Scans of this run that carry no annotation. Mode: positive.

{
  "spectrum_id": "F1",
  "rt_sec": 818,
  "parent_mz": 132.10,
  "productMz": [103.90, 63.90, 62.90, 57.90],
  "y": [107, 84, 999, 240]
}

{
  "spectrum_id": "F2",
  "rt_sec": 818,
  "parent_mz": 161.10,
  "productMz": [161.03, 146.01, 133.04, 133.00, 131.00, 95.04, 91.01, 77.00],
  "y": [999, 317, 303, 101, 200, 256, 918, 307]
}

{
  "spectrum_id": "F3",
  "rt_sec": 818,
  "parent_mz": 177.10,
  "productMz": [148.98, 148.96, 93.02, 69.04, 55.91],
  "y": [666, 999, 395, 113, 102]
}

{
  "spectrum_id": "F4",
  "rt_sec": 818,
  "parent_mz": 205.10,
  "productMz": [148.96, 120.98, 107.04],
  "y": [999, 720, 339]
}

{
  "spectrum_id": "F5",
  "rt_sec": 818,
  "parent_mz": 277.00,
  "productMz": [277.16, 277.09, 277.05, 183.99, 123.04, 119.03, 118.99, 117.01, 95.04, 93.02, 91.01, 81.03, 80.02, 79.02, 77.00, 69.04, 67.02, 55.03],
  "y": [400, 999, 533, 217, 266, 349, 567, 260, 741, 232, 229, 612, 215, 889, 702, 332, 786, 297]
}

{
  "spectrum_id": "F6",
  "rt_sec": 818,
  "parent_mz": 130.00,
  "productMz": [84.01, 56.02],
  "y": [999, 466]
}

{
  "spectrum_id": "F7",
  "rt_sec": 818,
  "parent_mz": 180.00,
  "productMz": [180.02, 80.01, 79.02],
  "y": [999, 444, 882]
}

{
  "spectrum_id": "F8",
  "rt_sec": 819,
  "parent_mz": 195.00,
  "productMz": [166.99, 148.99, 123.02, 121.02, 120.98, 120.97, 95.00, 92.99, 79.01, 77.00, 65.00, 51.00],
  "y": [644, 189, 37, 73, 61, 475, 866, 310, 59, 999, 232, 253]
}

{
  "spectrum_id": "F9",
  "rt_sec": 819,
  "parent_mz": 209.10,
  "productMz": [121.04, 104.98, 95.04, 79.02],
  "y": [250, 233, 999, 101]
}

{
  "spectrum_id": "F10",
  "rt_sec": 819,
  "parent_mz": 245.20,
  "productMz": [147.05, 69.03],
  "y": [162, 999]
}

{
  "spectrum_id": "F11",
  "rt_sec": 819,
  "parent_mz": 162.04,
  "productMz": [162.05, 58.91],
  "y": [999, 100]
}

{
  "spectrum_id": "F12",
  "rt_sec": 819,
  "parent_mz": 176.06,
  "productMz": [160.04, 146.03],
  "y": [697, 999]
}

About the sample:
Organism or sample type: Homo sapiens
Acquired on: ABI Sciex 5600 TripleTOF
Method: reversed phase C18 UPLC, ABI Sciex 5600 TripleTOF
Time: 4 weeks on diet
Material: serum
Treatment: standardized isocaloric diet
Sample: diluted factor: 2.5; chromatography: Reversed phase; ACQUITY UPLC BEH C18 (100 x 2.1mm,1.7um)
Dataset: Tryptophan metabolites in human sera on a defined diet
